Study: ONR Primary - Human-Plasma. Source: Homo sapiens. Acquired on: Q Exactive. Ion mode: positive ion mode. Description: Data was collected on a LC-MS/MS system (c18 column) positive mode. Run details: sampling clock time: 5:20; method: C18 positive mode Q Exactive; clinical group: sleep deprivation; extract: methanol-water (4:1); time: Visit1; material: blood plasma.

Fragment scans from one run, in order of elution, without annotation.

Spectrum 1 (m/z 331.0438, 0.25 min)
56.9652 21%; 80.9479 100%; 82.9450 56%; 96.9218 13%; 134.0189 13%; 191.0403 9%; 199.0753 11%; 217.0858 6%; 225.0549 32%; 243.0649 35%; 269.0439 16%; 287.0543 53%; 305.0643 15%; 331.0457 18%

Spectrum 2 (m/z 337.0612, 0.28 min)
62.9821 3%; 72.0809 1%; 80.9479 3%; 132.0031 17%; 138.0524 7%; 146.0188 6%; 160.0344 4%; 164.0294 3%; 175.0452 9%; 178.0085 6%; 189.0613 2%; 203.0764 15%; 204.0242 30%; 217.0558 7%; 221.0522 2%; 221.0874 6%; 233.0505 6%; 235.0655 2%; 247.0663 7%; 261.0452 4%; 279.0559 18%; 337.0613 100%

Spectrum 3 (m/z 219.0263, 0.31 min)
62.9820 6%; 64.9096 4%; 80.9474 6%; 82.9451 34%; 83.1012 4%; 84.9597 21%; 88.9525 5%; 98.9752 100%; 116.9858 83%; 124.8379 5%; 130.0494 17%; 134.9965 54%; 154.9422 5%; 158.9963 12%; 159.0503 26%; 162.0490 6%; 172.9522 25%; 177.0063 18%; 177.0611 38%; 190.9610 8%; 194.9338 6%; 195.0212 7%

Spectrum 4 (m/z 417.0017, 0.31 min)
80.9480 19%; 199.9903 32%; 255.0320 15%; 323.0207 9%; 359.0445 10%; 381.0252 100%

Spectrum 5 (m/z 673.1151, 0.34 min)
204.0237 7%; 315.0790 52%; 337.0612 100%; 353.8785 4%; 381.0259 21%; 468.5526 5%

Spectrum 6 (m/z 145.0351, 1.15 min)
84.9598 15%; 97.0076 9%; 118.0650 21%; 122.0192 100%

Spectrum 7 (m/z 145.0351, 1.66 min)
84.9597 16%; 97.0076 13%; 122.0191 100%

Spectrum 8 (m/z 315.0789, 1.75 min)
116.9093 6%; 182.0420 12%; 212.8350 7%; 312.8675 7%; 315.0761 100%

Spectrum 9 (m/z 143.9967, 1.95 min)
84.9597 100%; 97.0075 18%; 102.9702 25%; 120.0234 37%; 120.9806 11%; 122.0191 55%

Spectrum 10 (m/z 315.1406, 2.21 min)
56.0374 5%; 102.0912 15%; 114.0781 6%; 315.1401 100%

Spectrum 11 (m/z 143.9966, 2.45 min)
78.9971 5%; 84.9597 100%; 97.0075 24%; 102.9701 25%; 120.0234 59%; 120.9808 16%; 122.0191 87%

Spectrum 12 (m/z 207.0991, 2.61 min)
52.0038 5%; 84.9598 100%; 102.9700 27%; 120.9808 14%; 143.9967 30%; 149.0599 7%; 184.9672 7%; 207.0989 67%

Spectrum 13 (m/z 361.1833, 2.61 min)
69.0339 5%; 99.0197 4%; 154.1226 38%; 318.1910 11%; 361.1832 100%

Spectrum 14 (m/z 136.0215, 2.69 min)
55.9103 2%; 91.0541 4%; 107.0492 3%; 121.0888 3%; 133.0248 3%; 134.0956 2%; 136.0215 100%

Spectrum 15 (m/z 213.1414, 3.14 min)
53.9989 5%; 88.0756 32%; 90.9034 7%; 129.0476 8%; 131.9298 35%; 141.0006 8%; 145.0429 29%; 149.9405 100%; 158.0274 6%; 213.1413 69%

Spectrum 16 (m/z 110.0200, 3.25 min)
67.0546 9%; 77.9988 7%; 87.0040 100%; 96.0093 11%

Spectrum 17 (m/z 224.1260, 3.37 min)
57.9107 7%; 65.9132 6%; 68.9946 7%; 79.0980 7%; 91.9139 9%; 93.0701 12%; 159.9688 8%; 165.0546 13%; 224.1266 100%

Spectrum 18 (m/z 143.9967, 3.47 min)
79.0180 7%; 84.9598 82%; 88.0232 4%; 97.0076 25%; 102.9701 18%; 120.0235 57%; 120.9807 10%; 121.9660 7%; 122.0191 100%

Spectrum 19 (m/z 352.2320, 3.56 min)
249.1935 37%; 292.1992 97%; 293.2018 6%; 352.2321 100%

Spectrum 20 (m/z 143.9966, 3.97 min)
60.9580 5%; 79.0180 8%; 84.9597 77%; 97.0075 21%; 102.9701 21%; 120.0235 38%; 120.9809 8%; 121.9659 7%; 122.0191 100%

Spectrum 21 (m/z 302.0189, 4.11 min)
70.0653 25%; 71.9295 7%; 72.9374 12%; 84.9597 6%; 112.0993 100%; 114.9351 7%; 297.7209 6%; 302.0207 9%

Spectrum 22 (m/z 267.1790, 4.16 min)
63.0010 3%; 83.0216 16%; 171.1233 3%; 207.1466 22%; 225.1105 5%; 242.7955 4%; 243.8391 4%; 267.1784 100%

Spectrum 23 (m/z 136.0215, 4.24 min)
50.9655 2%; 51.9407 2%; 58.9383 2%; 81.0700 3%; 88.8896 2%; 91.0543 3%; 93.0697 2%; 95.0855 5%; 107.0482 3%; 107.0852 3%; 115.9263 2%; 121.0885 4%; 136.0215 100%

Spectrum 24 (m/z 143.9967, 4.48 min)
60.9581 6%; 79.0180 12%; 84.9598 62%; 88.0229 8%; 97.0076 21%; 102.9703 17%; 120.0235 32%; 120.9811 9%; 121.9660 22%; 122.0191 100%

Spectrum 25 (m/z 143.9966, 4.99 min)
60.9580 7%; 62.9295 16%; 79.0180 25%; 84.9597 68%; 88.0230 22%; 97.0077 18%; 102.9704 17%; 103.9552 8%; 120.0235 31%; 120.9806 8%; 121.9660 92%; 122.0191 100%

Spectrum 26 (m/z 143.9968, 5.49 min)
56.9652 4%; 60.9581 9%; 62.9294 20%; 79.0180 38%; 84.9598 65%; 88.0231 34%; 97.0076 15%; 102.9703 12%; 120.0237 26%; 120.9649 10%; 121.9661 93%; 122.0192 100%

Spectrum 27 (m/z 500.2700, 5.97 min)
56.0500 6%; 120.9664 7%; 195.0033 10%; 241.0318 6%; 250.0834 6%; 337.2740 12%; 437.0194 6%; 439.2213 7%; 457.2327 100%; 500.2742 10%

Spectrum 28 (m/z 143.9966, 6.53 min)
56.9651 9%; 60.9581 4%; 62.9294 19%; 70.0128 6%; 79.0180 58%; 84.9598 29%; 88.0232 44%; 97.0076 8%; 102.9701 8%; 103.9554 10%; 120.0236 7%; 120.9650 9%; 121.9660 100%; 122.0191 39%

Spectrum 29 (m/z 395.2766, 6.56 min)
225.7464 8%; 238.1235 8%; 242.8349 8%; 329.2582 9%; 395.2760 100%

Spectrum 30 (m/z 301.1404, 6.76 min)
70.0653 18%; 71.9296 5%; 72.9374 5%; 90.9476 12%; 112.0994 100%; 116.9508 5%; 174.0094 4%; 229.9991 4%; 243.0058 10%; 301.1406 66%

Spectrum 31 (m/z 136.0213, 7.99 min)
81.0703 2%; 91.0541 2%; 93.0700 3%; 94.9001 2%; 95.0603 3%; 107.0854 2%; 109.0755 4%; 117.9967 2%; 121.0887 3%; 136.0214 100%

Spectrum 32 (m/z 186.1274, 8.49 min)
88.0214 14%; 122.9642 13%; 186.1276 100%

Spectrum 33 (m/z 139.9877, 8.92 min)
57.9352 17%; 72.9373 4%; 74.0967 5%; 98.9613 7%; 116.9718 100%

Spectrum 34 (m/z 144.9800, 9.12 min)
62.9294 20%; 103.9554 11%; 121.9660 100%

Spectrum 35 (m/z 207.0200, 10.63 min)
115.9640 100%; 116.9715 6%; 133.9745 39%; 156.9907 5%; 165.9911 6%; 184.0010 11%

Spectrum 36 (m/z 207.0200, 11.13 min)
115.9640 100%; 116.9716 5%; 133.9745 40%; 165.9907 5%; 184.0011 11%

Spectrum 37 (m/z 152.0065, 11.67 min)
78.9990 7%; 88.0043 100%; 89.0021 23%; 97.0095 64%; 98.0072 9%; 100.0138 8%; 115.9639 12%; 133.9748 10%; 138.9793 7%; 145.9944 6%

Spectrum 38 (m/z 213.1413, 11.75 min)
90.9033 14%; 129.0477 31%; 131.9299 32%; 145.0427 48%; 149.9404 87%; 179.0999 5%; 195.1315 28%; 197.1107 16%; 213.1416 100%

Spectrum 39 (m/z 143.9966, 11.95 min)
56.9652 12%; 60.9581 9%; 61.9282 6%; 62.9294 17%; 70.0128 13%; 79.0180 100%; 84.9598 53%; 88.0232 73%; 97.0076 8%; 97.0287 4%; 102.9702 14%; 103.9555 7%; 116.9719 5%; 118.9673 5%; 119.9688 5%; 120.0235 9%; 120.9648 35%; 120.9798 7%; 121.9661 100%; 122.0192 48%

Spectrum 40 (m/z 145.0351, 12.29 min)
84.9598 9%; 97.0076 11%; 121.9660 18%; 122.0192 100%
